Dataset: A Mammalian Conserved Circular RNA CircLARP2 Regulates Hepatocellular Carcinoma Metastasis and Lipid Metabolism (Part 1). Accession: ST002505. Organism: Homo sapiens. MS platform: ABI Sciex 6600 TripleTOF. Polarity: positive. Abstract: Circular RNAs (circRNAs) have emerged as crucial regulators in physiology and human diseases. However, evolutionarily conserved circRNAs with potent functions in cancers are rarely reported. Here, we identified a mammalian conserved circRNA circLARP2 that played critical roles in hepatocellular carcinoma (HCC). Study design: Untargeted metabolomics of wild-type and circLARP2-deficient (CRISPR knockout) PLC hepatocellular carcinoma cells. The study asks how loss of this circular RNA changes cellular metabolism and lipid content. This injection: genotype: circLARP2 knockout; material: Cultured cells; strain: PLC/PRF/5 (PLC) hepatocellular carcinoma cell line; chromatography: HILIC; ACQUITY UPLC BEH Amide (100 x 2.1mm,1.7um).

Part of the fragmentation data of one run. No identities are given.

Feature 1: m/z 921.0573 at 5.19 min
mz[680.0023]=257 mz[679.0425]=257 mz[679.0132]=257 mz[678.9839]=257 mz[674.9986]=257 mz[597.0241]=257 mz[524.0108]=257 mz[515.0171]=643 mz[514.9916]=386 mz[510.9782]=257 mz[433.0183]=257 mz[433.0066]=999 mz[270.0048]=257 mz[268.9874]=515

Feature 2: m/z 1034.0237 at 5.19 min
mz[1007.0646]=197 mz[1007.0200]=304 mz[925.0672]=249 mz[924.9988]=206 mz[843.0387]=415 mz[788.0208]=124 mz[761.0374]=240 mz[761.0141]=533 mz[678.9913]=391 mz[597.0001]=331 mz[515.0076]=999 mz[433.0008]=714 mz[351.0101]=124 mz[269.0013]=334

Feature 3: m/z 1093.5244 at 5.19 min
mz[1016.0524]=397 mz[1016.0211]=529 mz[934.0515]=397 mz[870.0538]=397 mz[870.0082]=662 mz[843.0060]=529 mz[679.0316]=397 mz[678.9986]=662 mz[597.0172]=662 mz[515.0076]=999 mz[433.0212]=397 mz[433.0008]=728 mz[268.9990]=397 mz[268.9851]=265

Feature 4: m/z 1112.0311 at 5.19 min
mz[1089.0488]=411 mz[1006.9977]=514 mz[925.0373]=886 mz[843.0305]=641 mz[761.0102]=514 mz[679.0425]=309 mz[678.9913]=411 mz[597.0275]=691 mz[597.0035]=514 mz[515.0490]=411 mz[515.0043]=999 mz[433.0242]=583 mz[432.9978]=514 mz[269.0013]=309

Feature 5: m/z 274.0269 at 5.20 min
mz[192.0426]=749 mz[192.0212]=749 mz[162.0164]=999 mz[143.9990]=250

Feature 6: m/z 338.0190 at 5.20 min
mz[195.9925]=626 mz[174.0124]=999 mz[104.9912]=142

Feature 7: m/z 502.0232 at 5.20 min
mz[360.0291]=37 mz[359.9971]=74 mz[338.0216]=157 mz[277.9969]=999 mz[268.9874]=74 mz[256.0179]=254 mz[195.9984]=346 mz[186.9975]=157 mz[174.0124]=342 mz[160.0371]=37 mz[104.9912]=74

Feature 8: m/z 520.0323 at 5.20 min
mz[356.0222]=99 mz[347.9969]=25 mz[296.0112]=74 mz[295.9943]=25 mz[292.9679]=25 mz[274.0258]=888 mz[268.9782]=25 mz[265.9928]=74 mz[265.9836]=25 mz[214.0074]=50 mz[192.0231]=999 mz[186.9956]=99 mz[183.9890]=25 mz[104.9926]=50

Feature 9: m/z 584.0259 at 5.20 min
mz[442.0095]=835 mz[441.9947]=368 mz[433.0096]=80 mz[360.0051]=791 mz[338.0138]=613 mz[277.9969]=999 mz[268.9990]=198 mz[256.0134]=199 mz[195.9964]=119 mz[187.0148]=80 mz[186.9917]=159 mz[174.0124]=119 mz[104.9941]=40 mz[104.9854]=80

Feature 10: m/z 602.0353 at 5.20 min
mz[438.0507]=76 mz[430.0292]=76 mz[430.0088]=189 mz[378.0386]=113 mz[378.0140]=151 mz[360.0051]=76 mz[356.0327]=968 mz[347.9942]=113 mz[296.0136]=113 mz[296.0039]=209 mz[274.0328]=999 mz[268.9966]=76 mz[265.9951]=76 mz[192.0212]=313

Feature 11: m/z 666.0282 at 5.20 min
mz[524.0076]=535 mz[502.0440]=101 mz[442.0065]=999 mz[433.0066]=135 mz[420.0259]=101 mz[359.9971]=685 mz[338.0087]=337 mz[324.0474]=67 mz[324.0221]=67 mz[277.9992]=444 mz[269.0013]=264 mz[256.0201]=101 mz[195.9984]=67 mz[186.9956]=67

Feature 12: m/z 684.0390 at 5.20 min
mz[520.0296]=184 mz[512.0175]=138 mz[511.9952]=184 mz[460.0157]=230 mz[438.0477]=138 mz[438.0125]=230 mz[429.9942]=138 mz[378.0277]=138 mz[356.0619]=373 mz[356.0274]=999 mz[274.0281]=390 mz[271.0055]=92 mz[268.9897]=138 mz[192.0231]=138

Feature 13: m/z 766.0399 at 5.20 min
mz[602.0579]=361 mz[542.0288]=733 mz[542.0026]=881 mz[520.0264]=779 mz[460.0308]=481 mz[460.0127]=670 mz[438.0624]=358 mz[438.0272]=687 mz[438.0095]=598 mz[356.0354]=999 mz[356.0142]=478 mz[274.0351]=361 mz[274.0188]=361 mz[268.9920]=481

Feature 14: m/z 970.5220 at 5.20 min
mz[851.9937]=500 mz[843.0387]=500 mz[843.0224]=500 mz[687.9846]=250 mz[679.0352]=250 mz[679.0206]=749 mz[542.0255]=250 mz[524.0301]=250 mz[515.0235]=999 mz[514.9629]=250 mz[433.0183]=749 mz[350.9890]=250 mz[269.0059]=500 mz[268.9897]=500

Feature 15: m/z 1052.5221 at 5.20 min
mz[1016.0255]=666 mz[934.0428]=666 mz[934.0128]=666 mz[925.0074]=666 mz[852.0306]=666 mz[770.0225]=666 mz[679.0352]=666 mz[678.9986]=666 mz[596.9966]=999 mz[515.0107]=999 mz[433.0359]=333 mz[433.0008]=666 mz[432.9745]=333 mz[268.9944]=666

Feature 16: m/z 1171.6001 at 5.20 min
mz[1089.0396]=260 mz[1008.0459]=710 mz[1007.0334]=679 mz[926.0291]=332 mz[925.0373]=502 mz[844.0141]=778 mz[843.0264]=999 mz[762.0184]=231 mz[761.0296]=460 mz[680.0059]=263 mz[679.0023]=604 mz[597.0206]=325 mz[515.0076]=851 mz[433.0037]=353

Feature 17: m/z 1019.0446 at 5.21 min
mz[948.9912]=357 mz[924.9854]=90 mz[867.0011]=254 mz[843.0382]=193 mz[843.0056]=320 mz[784.9700]=200 mz[761.0136]=279 mz[678.9945]=329 mz[597.0168]=419 mz[515.0104]=999 mz[433.9923]=72 mz[433.0122]=740 mz[350.9915]=220 mz[268.9942]=415

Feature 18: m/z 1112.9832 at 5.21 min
mz[1112.9863]=98 mz[1030.9727]=480 mz[948.9739]=999 mz[866.9846]=517 mz[784.9858]=304 mz[702.9703]=60 mz[620.9711]=28 mz[538.9608]=20 mz[433.0005]=29

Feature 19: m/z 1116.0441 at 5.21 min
mz[1089.0388]=384 mz[1088.9739]=333 mz[1034.0070]=154 mz[1007.0328]=494 mz[951.9761]=218 mz[925.0239]=833 mz[843.0422]=737 mz[761.0330]=383 mz[760.9826]=261 mz[679.0128]=569 mz[597.0272]=435 mz[515.0104]=999 mz[433.0034]=538 mz[268.9965]=375

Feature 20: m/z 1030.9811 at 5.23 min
mz[1030.9775]=63 mz[948.9741]=599 mz[866.9724]=999 mz[784.9781]=745 mz[702.9631]=406 mz[620.9748]=170 mz[538.9577]=86 mz[515.0170]=24 mz[456.9615]=27 mz[433.0153]=34 mz[268.9989]=57

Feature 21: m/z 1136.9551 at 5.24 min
mz[1136.9624]=381 mz[1055.0208]=286 mz[1054.9659]=885 mz[1054.9476]=999 mz[1031.0226]=381 mz[1030.9550]=286 mz[972.9979]=477 mz[972.9278]=799 mz[948.9915]=381 mz[948.9612]=381 mz[890.9478]=536 mz[843.0303]=286 mz[842.9813]=286 mz[514.9978]=554

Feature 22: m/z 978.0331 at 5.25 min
mz[948.9915]=498 mz[866.9890]=340 mz[843.0303]=132 mz[784.9899]=265 mz[761.0333]=128 mz[760.9789]=100 mz[702.9705]=140 mz[679.0130]=254 mz[597.0067]=376 mz[515.0137]=999 mz[433.0123]=855 mz[350.9995]=142 mz[268.9943]=630 mz[186.9936]=91

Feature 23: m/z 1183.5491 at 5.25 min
mz[1113.9713]=455 mz[1113.0101]=586 mz[1032.0200]=482 mz[1030.9685]=490 mz[1007.0331]=532 mz[925.0370]=486 mz[843.0221]=999 mz[761.0099]=474 mz[679.0276]=849 mz[597.0342]=474 mz[597.0101]=605 mz[516.0284]=444 mz[515.0137]=814 mz[433.0094]=563

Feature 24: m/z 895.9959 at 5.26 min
mz[867.9788]=55 mz[867.0021]=390 mz[784.9827]=322 mz[702.9525]=191 mz[679.0282]=59 mz[620.9928]=102 mz[597.0106]=154 mz[538.9843]=57 mz[515.0078]=676 mz[434.0133]=64 mz[433.0010]=919 mz[350.9945]=162 mz[268.9945]=999 mz[186.9976]=157

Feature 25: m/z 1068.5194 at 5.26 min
mz[1007.0562]=680 mz[1007.0250]=453 mz[925.0206]=361 mz[924.9779]=248 mz[844.0104]=198 mz[843.0350]=716 mz[761.0183]=517 mz[679.0135]=453 mz[597.0072]=631 mz[515.0206]=999 mz[432.9951]=595 mz[350.9866]=149 mz[268.9945]=503 mz[186.9899]=149

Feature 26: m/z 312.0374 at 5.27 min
mz[148.0335]=999

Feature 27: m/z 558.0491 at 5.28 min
mz[435.0232]=66 mz[433.0120]=89 mz[312.0361]=999 mz[270.9959]=136 mz[270.0206]=89 mz[269.9975]=111 mz[268.9987]=370 mz[230.0349]=183 mz[189.0088]=66 mz[188.9972]=89 mz[188.0036]=89 mz[186.9973]=269 mz[148.0298]=775 mz[104.9939]=303

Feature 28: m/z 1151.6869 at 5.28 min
mz[1112.9811]=261 mz[1089.0198]=157 mz[1007.0769]=276 mz[1007.0056]=507 mz[925.0149]=395 mz[844.0336]=194 mz[843.0337]=652 mz[761.0016]=354 mz[679.0051]=343 mz[597.0097]=347 mz[516.0088]=179 mz[515.0070]=999 mz[433.0120]=515 mz[268.9940]=343

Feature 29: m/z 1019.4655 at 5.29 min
mz[949.9606]=198 mz[948.9604]=431 mz[866.9800]=271 mz[784.9775]=220 mz[761.0210]=258 mz[679.9978]=167 mz[679.0125]=368 mz[598.0058]=196 mz[597.0097]=422 mz[516.0088]=341 mz[515.0070]=999 mz[434.0038]=180 mz[433.0091]=871 mz[268.9964]=636

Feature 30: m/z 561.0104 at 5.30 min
mz[418.9986]=171 mz[418.9727]=85 mz[336.9943]=244 mz[315.0100]=999 mz[268.9991]=171 mz[254.9848]=171 mz[233.0524]=171 mz[233.0009]=347 mz[186.9938]=128 mz[172.9871]=85 mz[172.9742]=171 mz[150.9923]=500 mz[104.9999]=43 mz[104.9941]=128

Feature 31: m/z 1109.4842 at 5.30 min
mz[1089.0494]=340 mz[1007.0697]=524 mz[1007.0385]=514 mz[925.0293]=427 mz[843.0637]=398 mz[843.0066]=999 mz[761.0107]=514 mz[679.0393]=271 mz[679.0027]=659 mz[597.0279]=271 mz[597.0073]=340 mz[514.9951]=776 mz[432.9952]=437 mz[268.9968]=271

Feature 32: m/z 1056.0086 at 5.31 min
mz[1007.0385]=999 mz[1006.9939]=452 mz[925.0464]=512 mz[842.9984]=837 mz[776.9796]=359 mz[761.0107]=452 mz[694.9836]=452 mz[679.0503]=452 mz[679.0173]=819 mz[678.9844]=461 mz[597.0142]=546 mz[530.9855]=359 mz[515.0110]=965 mz[268.9968]=359

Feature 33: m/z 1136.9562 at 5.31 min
mz[1054.9349]=851 mz[973.0076]=479 mz[972.9418]=999 mz[972.9068]=844 mz[890.9067]=358 mz[844.0187]=216 mz[843.0229]=358 mz[808.9230]=358 mz[761.0301]=216 mz[679.0283]=216 mz[514.9983]=216 mz[514.9792]=142 mz[432.9981]=142 mz[268.9945]=216

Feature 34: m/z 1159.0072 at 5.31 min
mz[1008.0599]=516 mz[995.0033]=516 mz[843.0433]=999 mz[842.9821]=516 mz[761.0340]=516 mz[679.0393]=854 mz[596.9901]=516 mz[515.0270]=919 mz[515.0079]=854 mz[433.0244]=516 mz[433.0069]=677 mz[432.9893]=516 mz[269.0130]=338 mz[268.9899]=338

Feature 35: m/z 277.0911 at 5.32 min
mz[277.0931]=999 mz[277.0790]=749

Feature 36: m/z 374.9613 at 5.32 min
mz[128.9510]=999

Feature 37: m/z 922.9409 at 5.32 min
mz[840.9504]=599 mz[758.9914]=400 mz[758.9527]=799 mz[676.9528]=599 mz[676.9345]=799 mz[676.9126]=999 mz[676.8870]=400 mz[597.0065]=400 mz[594.9482]=799 mz[594.8968]=400 mz[538.9510]=400 mz[515.0104]=799 mz[433.0151]=400 mz[268.9873]=599

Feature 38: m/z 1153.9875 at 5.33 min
mz[1112.9957]=563 mz[1031.0314]=744 mz[1030.9501]=606 mz[989.9863]=425 mz[949.0085]=351 mz[948.9609]=584 mz[907.9735]=191 mz[866.9722]=191 mz[761.0330]=191 mz[678.9982]=287 mz[597.0203]=266 mz[515.0072]=999 mz[433.0180]=755 mz[268.9988]=680

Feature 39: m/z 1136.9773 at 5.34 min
mz[1095.9794]=72 mz[1095.9607]=72 mz[1054.9532]=983 mz[1013.9667]=93 mz[972.9374]=999 mz[890.9654]=373 mz[843.0555]=72 mz[808.9869]=93 mz[808.9390]=171 mz[726.9084]=72 mz[515.0142]=57 mz[514.9728]=57 mz[432.9922]=57 mz[268.9991]=93

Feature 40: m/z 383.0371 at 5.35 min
mz[241.0049]=71 mz[219.0403]=999 mz[201.0293]=213 mz[160.0087]=71 mz[159.9981]=71 mz[157.0382]=71 mz[141.9860]=71 mz[136.9463]=142 mz[118.9729]=71 mz[104.0073]=71

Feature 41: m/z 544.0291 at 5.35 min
mz[490.9322]=333 mz[408.9547]=666 mz[408.9263]=333 mz[326.9580]=666 mz[326.9428]=666 mz[298.0336]=999 mz[298.0166]=999 mz[268.9945]=666 mz[244.9454]=666 mz[216.0330]=333 mz[216.0206]=666 mz[186.9880]=666 mz[134.0137]=999 mz[104.9941]=666

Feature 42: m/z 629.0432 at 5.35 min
mz[547.1777]=171 mz[487.0231]=424 mz[486.9983]=171 mz[405.0312]=339 mz[405.0086]=424 mz[383.0828]=171 mz[383.0663]=254 mz[383.0333]=613 mz[323.0163]=585 mz[301.0298]=999 mz[268.9922]=171 mz[241.0049]=171 mz[219.0341]=835 mz[104.9912]=85

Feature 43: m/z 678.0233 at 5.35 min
mz[536.0327]=300 mz[536.0197]=749 mz[535.9806]=450 mz[514.0421]=300 mz[514.0006]=450 mz[454.0319]=300 mz[454.0019]=450 mz[453.9690]=300 mz[432.0220]=999 mz[350.0211]=300 mz[350.0106]=300 mz[269.0107]=300 mz[268.9968]=599 mz[104.9869]=150

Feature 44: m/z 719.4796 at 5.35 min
mz[679.0283]=97 mz[678.9953]=97 mz[617.9850]=65 mz[597.0313]=130 mz[596.9935]=130 mz[536.0197]=65 mz[515.0110]=641 mz[432.9952]=970 mz[351.0024]=162 mz[308.9391]=65 mz[268.9968]=999 mz[268.1839]=32 mz[186.9957]=448 mz[104.9912]=97

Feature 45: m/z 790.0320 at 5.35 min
mz[544.0201]=323 mz[515.0557]=161 mz[515.0110]=161 mz[514.9951]=323 mz[462.0526]=323 mz[462.0073]=161 mz[432.9981]=484 mz[380.0387]=161 mz[351.0077]=323 mz[298.0336]=161 mz[298.0069]=161 mz[269.0083]=999 mz[187.0053]=161 mz[186.9899]=484

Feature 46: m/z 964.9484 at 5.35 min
mz[800.9891]=749 mz[800.9613]=999 mz[784.9789]=749 mz[719.0154]=500 mz[718.9702]=749 mz[718.9325]=749 mz[702.9973]=500 mz[702.9489]=749 mz[636.9679]=500 mz[620.9929]=500 mz[620.9474]=500 mz[538.9452]=500 mz[514.9919]=749 mz[268.9945]=500

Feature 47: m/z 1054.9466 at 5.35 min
mz[973.0251]=174 mz[972.9813]=431 mz[972.9418]=676 mz[890.9738]=618 mz[890.9234]=999 mz[890.8773]=174 mz[843.9983]=174 mz[808.9829]=174 mz[808.9709]=261 mz[808.9189]=261 mz[761.0107]=174 mz[726.9652]=174 mz[726.9273]=261 mz[268.9991]=87

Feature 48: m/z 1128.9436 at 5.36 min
mz[1047.0038]=475 mz[1046.9537]=475 mz[1031.0236]=317 mz[964.9852]=630 mz[964.9415]=999 mz[964.9241]=630 mz[883.0221]=317 mz[882.9803]=633 mz[882.9385]=475 mz[882.9093]=475 mz[867.0063]=317 mz[800.9294]=317 mz[515.0110]=317 mz[433.0069]=475

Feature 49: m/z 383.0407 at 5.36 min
mz[301.0368]=59 mz[241.0178]=59 mz[223.0010]=59 mz[219.0380]=999 mz[201.0351]=236 mz[181.9778]=59 mz[159.9997]=59 mz[157.0398]=59 mz[128.9542]=59

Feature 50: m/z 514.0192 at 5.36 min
mz[432.0128]=148 mz[372.0081]=99 mz[371.9919]=99 mz[371.9756]=99 mz[350.0129]=999 mz[269.0058]=49 mz[219.0297]=49 mz[186.9897]=99 mz[156.0113]=49

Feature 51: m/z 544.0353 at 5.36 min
mz[490.9753]=267 mz[490.9535]=267 mz[430.9066]=267 mz[408.9344]=401 mz[326.9374]=267 mz[298.0478]=267 mz[298.0260]=999 mz[268.9989]=535 mz[216.0287]=134 mz[216.0204]=267 mz[186.9878]=401 mz[162.9298]=134 mz[134.0103]=668 mz[104.9926]=535

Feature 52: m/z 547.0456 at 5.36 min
mz[405.0393]=143 mz[383.0385]=95 mz[323.0185]=276 mz[301.0441]=374 mz[301.0295]=365 mz[284.9681]=95 mz[241.0331]=143 mz[241.0134]=190 mz[219.0380]=999 mz[218.9569]=48 mz[218.9361]=95 mz[202.9704]=95 mz[186.9994]=48 mz[120.9598]=48

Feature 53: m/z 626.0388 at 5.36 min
mz[594.9449]=290 mz[594.9244]=218 mz[594.9072]=218 mz[512.9493]=218 mz[490.9691]=218 mz[432.9889]=145 mz[408.9401]=218 mz[351.0047]=145 mz[298.0260]=512 mz[268.9966]=999 mz[186.9917]=480 mz[134.0298]=218 mz[134.0168]=218 mz[104.9911]=290

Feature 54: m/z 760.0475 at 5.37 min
mz[699.9930]=154 mz[699.9708]=154 mz[618.0473]=370 mz[618.0193]=999 mz[595.9943]=154 mz[535.9931]=470 mz[514.0320]=257 mz[513.9874]=154 mz[433.0065]=154 mz[432.0157]=333 mz[371.9810]=103 mz[269.0035]=206 mz[186.9974]=103 mz[186.9840]=103

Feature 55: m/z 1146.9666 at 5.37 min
mz[1086.9579]=999 mz[1086.9255]=782 mz[1004.9828]=559 mz[1004.9471]=440 mz[1004.9070]=270 mz[983.0042]=202 mz[982.9646]=202 mz[923.0037]=202 mz[922.9439]=400 mz[922.9140]=289 mz[900.9795]=202 mz[900.9542]=152 mz[840.9507]=152 mz[818.9648]=272

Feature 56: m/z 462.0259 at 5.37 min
mz[341.0302]=155 mz[341.0120]=155 mz[186.9878]=155 mz[134.0217]=999

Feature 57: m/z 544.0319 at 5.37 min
mz[462.1942]=250 mz[408.9514]=749 mz[326.9501]=250 mz[326.9323]=250 mz[298.0284]=999 mz[298.0139]=749 mz[297.1024]=250 mz[292.9462]=250 mz[269.0035]=500 mz[244.9364]=250 mz[216.0225]=500 mz[186.9936]=749 mz[134.0152]=749 mz[104.9868]=500

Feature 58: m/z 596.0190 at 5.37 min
mz[454.0284]=162 mz[453.9745]=81 mz[432.0333]=241 mz[432.0157]=879 mz[431.9807]=162 mz[372.0163]=162 mz[372.0000]=162 mz[350.9863]=81 mz[350.0103]=999 mz[186.9897]=81 mz[104.9926]=81

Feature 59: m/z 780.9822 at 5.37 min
mz[703.0003]=500 mz[538.9544]=500 mz[452.9631]=250 mz[433.0094]=749 mz[432.9714]=250 mz[366.9760]=250 mz[292.9678]=250 mz[292.9558]=749 mz[286.9832]=500 mz[284.9918]=250 mz[284.9776]=999 mz[268.9943]=749 mz[202.9624]=500 mz[128.9526]=250

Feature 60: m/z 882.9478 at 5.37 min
mz[718.9733]=999 mz[718.9280]=999 mz[702.9631]=999 mz[636.9354]=999 mz[554.9522]=999 mz[554.9323]=999 mz[538.9609]=500 mz[538.9414]=500 mz[515.0233]=999 mz[472.9322]=500 mz[433.0182]=500 mz[390.9861]=500 mz[268.9966]=999 mz[104.9911]=500
